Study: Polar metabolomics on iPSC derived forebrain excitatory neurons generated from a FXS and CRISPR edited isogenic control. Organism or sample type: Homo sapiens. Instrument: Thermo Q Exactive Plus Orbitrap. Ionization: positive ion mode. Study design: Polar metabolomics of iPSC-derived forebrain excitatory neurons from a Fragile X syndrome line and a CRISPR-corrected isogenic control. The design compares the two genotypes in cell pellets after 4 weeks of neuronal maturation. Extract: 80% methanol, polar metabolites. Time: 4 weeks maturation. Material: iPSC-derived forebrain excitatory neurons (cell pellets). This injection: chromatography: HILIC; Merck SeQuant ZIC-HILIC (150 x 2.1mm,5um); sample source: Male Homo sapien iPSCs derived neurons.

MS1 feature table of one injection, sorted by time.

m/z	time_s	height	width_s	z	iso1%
518.322	136	1.1e5	9	-	-
204.138	138	2.7e5	9	-	-
159.117	138	2.5e5	11	-	-
183.102	138	2.5e5	32	-	-
220.133	138	2.2e5	16	-	-
564.359	138	1.8e5	9	-	-
716.435	138	1.7e5	10	-	-
628.382	138	1.2e5	6	-	-
370.355	138	1.0e5	9	-	-
476.306	139	4.1e5	9	1	27
630.618	139	2.4e5	26	-	-
672.409	139	1.7e5	14	-	-
468.308	139	1.7e5	10	-	-
758.222	139	1.3e5	36	-	-
145.101	139	1.3e5	9	-	-
174.128	139	1.2e5	214	-	-
230.248	139	1.0e5	6	-	-
418.246	139	8.9e4	7	-	-
174.113	141	4.2e5	10	-	-
198.185	141	2.7e5	7	-	-
274.274	141	8.5e4	9	-	-
254.196	142	3.3e5	9	-	-
180.175	142	2.1e5	7	-	-
208.170	142	1.8e5	10	-	-
121.086	142	1.5e5	14	-	-
374.220	142	1.3e5	6	-	-
151.097	142	1.2e5	14	-	-
383.217	142	1.1e5	123	-	-
417.154	144	4.4e5	9	1	26
216.196	144	3.9e5	12	-	-
343.295	144	3.3e5	10	-	-
182.058	144	3.1e5	9	-	-
206.058	144	2.6e5	7	-	-
434.181	144	2.2e5	9	-	-
190.032	144	1.9e5	7	-	-
462.212	144	1.7e5	7	-	-
156.138	144	8.5e4	17	-	-
240.232	144	7.4e4	6	-	-
295.157	145	4.0e5	7	-	-
277.146	145	1.4e5	6	-	-
321.172	145	9.3e4	6	-	-
255.123	145	7.3e4	9	-	-
232.154	145	5.6e4	10	-	-
212.164	146	3.1e5	7	-	-
221.170	146	2.5e5	10	-	-
327.201	146	2.2e5	9	-	-
266.161	146	2.1e5	7	-	-
182.139	146	1.2e5	7	-	-
185.201	146	7.9e4	26	-	-
254.139	146	7.8e4	7	-	-
219.057	148	2.1e5	6	-	-
354.202	148	1.3e5	6	-	-
275.139	148	1.1e5	6	-	-
230.175	148	1.0e5	7	-	-
759.222	148	8.8e4	22	-	-
534.488	148	6.2e4	23	-	-
233.120	149	4.6e5	7	-	-
558.248	149	4.0e5	6	-	-
198.149	149	3.1e5	7	-	-
118.032	149	3.0e5	9	-	-
158.118	149	2.8e5	9	-	-
256.175	149	2.2e5	6	-	-
305.157	149	2.0e5	7	-	-
147.047	149	1.7e5	9	-	-
201.112	149	1.4e5	7	-	-
144.048	149	1.4e5	7	-	-
218.139	149	1.3e5	6	-	-
196.097	149	1.3e5	7	-	-
313.176	149	1.2e5	194	-	-
203.091	149	1.1e5	7	-	-
199.097	149	1.0e5	7	-	-
126.092	149	9.9e4	14	-	-
234.134	149	9.7e4	7	-	-
212.128	149	8.9e4	19	-	-
137.060	149	8.1e4	12	-	-
240.123	149	7.4e4	14	-	-
181.086	149	6.9e4	17	-	-
257.149	149	6.5e4	7	-	-
216.123	149	5.4e4	17	-	-
152.107	149	5.3e4	33	-	-
165.076	151	3.4e5	6	-	-
220.097	151	3.3e5	7	-	-
488.154	151	3.1e5	4	-	-
280.154	151	2.7e5	6	-	-
261.131	151	2.3e5	9	-	-
657.235	151	2.2e5	6	-	-
285.133	151	2.2e5	7	-	-
526.222	151	2.1e5	6	-	-
274.092	151	1.4e5	9	-	-
172.133	151	1.3e5	52	-	-
228.123	151	1.2e5	10	-	-
222.112	151	1.1e5	9	-	-
137.046	151	1.1e5	6	-	-
147.065	151	9.2e4	6	-	-
215.978	151	7.9e4	6	-	-
228.086	151	6.8e4	56	-	-
307.115	152	4.1e5	12	-	-
330.191	152	2.4e5	14	-	-
326.378	152	7.8e4	12	-	-
301.128	152	4.7e4	10	-	-
104.104	154	1.1e5	25	-	-
323.110	154	1.1e5	14	-	-
212.149	155	7.8e4	12	-	-
212.084	155	7.5e4	74	-	-
217.105	157	3.9e5	17	-	-
368.425	157	1.1e5	52	-	-
96.081	157	5.7e4	19	-	-
223.118	157	4.9e4	12	-	-
360.362	158	2.5e5	33	1	28
118.091	158	7.5e4	12	-	-
105.104	158	7.3e4	80	-	-
230.139	158	6.3e4	25	-	-
212.105	158	6.1e4	23	-	-
182.190	158	5.5e4	35	-	-
167.118	158	4.8e4	12	-	-
280.121	158	4.3e4	12	-	-
264.268	158	4.2e4	10	-	-
238.144	158	4.1e4	9	-	-
189.113	158	4.0e4	13	-	-
192.138	159	2.1e5	46	-	-
160.076	159	1.4e5	20	-	-
267.145	159	7.8e4	22	-	-
228.159	159	6.5e4	25	-	-
178.131	159	5.9e4	12	-	-
98.097	159	4.7e4	10	-	-
444.332	159	4.6e4	12	-	-
144.138	159	4.0e4	13	-	-
180.113	159	3.3e4	9	-	-
186.112	161	2.6e5	54	-	-
222.053	161	1.3e5	10	-	-
155.118	161	1.0e5	59	-	-
200.145	161	6.9e4	17	-	-
132.121	161	5.8e4	35	-	-
114.087	161	5.3e4	9	-	-
772.525	161	4.7e4	12	-	-
353.207	161	4.7e4	12	-	-
108.056	161	3.9e4	20	-	-
198.053	162	1.5e5	12	-	-
430.389	162	1.2e5	26	-	-
184.133	162	6.5e4	65	-	-
216.066	162	6.4e4	32	-	-
227.175	162	6.1e4	20	-	-
170.129	162	3.9e4	23	-	-
158.154	164	2.7e5	114	-	-
139.123	165	1.8e5	178	-	-
264.196	165	5.0e4	30	-	-
297.242	165	4.4e4	36	-	-
212.176	165	4.2e4	17	-	-
328.284	167	7.9e4	19	-	-
207.018	167	6.4e4	135	-	-
334.338	167	5.7e4	28	-	-
195.113	167	4.6e4	26	-	-
748.582	167	3.2e4	9	-	-
168.102	168	4.9e4	43	-	-
133.076	168	4.1e4	7	-	-
138.091	170	1.3e5	17	-	-
106.112	170	4.9e4	51	-	-
101.060	170	3.9e4	25	-	-
193.122	171	4.8e4	9	-	-
834.239	171	4.8e4	23	-	-
190.159	171	4.2e4	22	-	-
226.107	171	4.1e4	10	-	-
143.082	172	2.1e5	23	-	-
168.123	172	1.2e5	17	-	-
207.101	172	8.3e4	28	-	-
200.201	172	6.9e4	28	-	-
242.284	172	6.4e4	29	-	-
185.128	172	4.3e4	20	-	-
171.138	172	4.2e4	15	-	-
173.079	174	1.9e5	15	-	-
402.358	174	9.7e4	29	-	-
170.165	174	8.9e4	35	-	-
360.128	174	7.3e4	28	-	-
118.091	174	6.5e4	13	-	-
137.059	174	5.1e4	39	-	-
196.097	174	4.0e4	23	-	-
208.097	175	6.6e4	43	-	-
416.373	175	6.5e4	49	-	-
157.988	175	6.5e4	13	-	-
832.240	175	5.6e4	41	-	-
296.258	175	4.8e4	36	-	-
214.144	175	4.7e4	103	-	-
388.342	175	4.5e4	26	-	-
201.160	175	3.8e4	30	-	-
182.081	175	3.4e4	17	-	-
199.108	175	3.1e4	12	-	-
133.101	177	4.4e4	22	-	-
422.083	178	3.7e5	49	-	-
206.139	178	1.1e5	22	-	-
298.097	180	9.5e4	22	-	-
208.170	180	4.8e4	26	-	-
189.113	180	4.3e4	17	-	-
280.121	180	4.2e4	9	-	-
226.107	180	4.1e4	16	-	-
178.098	181	4.8e4	22	-	-
87.094	181	4.0e4	10	-	-
170.081	181	3.2e4	10	-	-
225.111	183	1.5e5	19	-	-
444.065	183	1.1e5	48	-	-
178.131	183	7.0e4	15	-	-
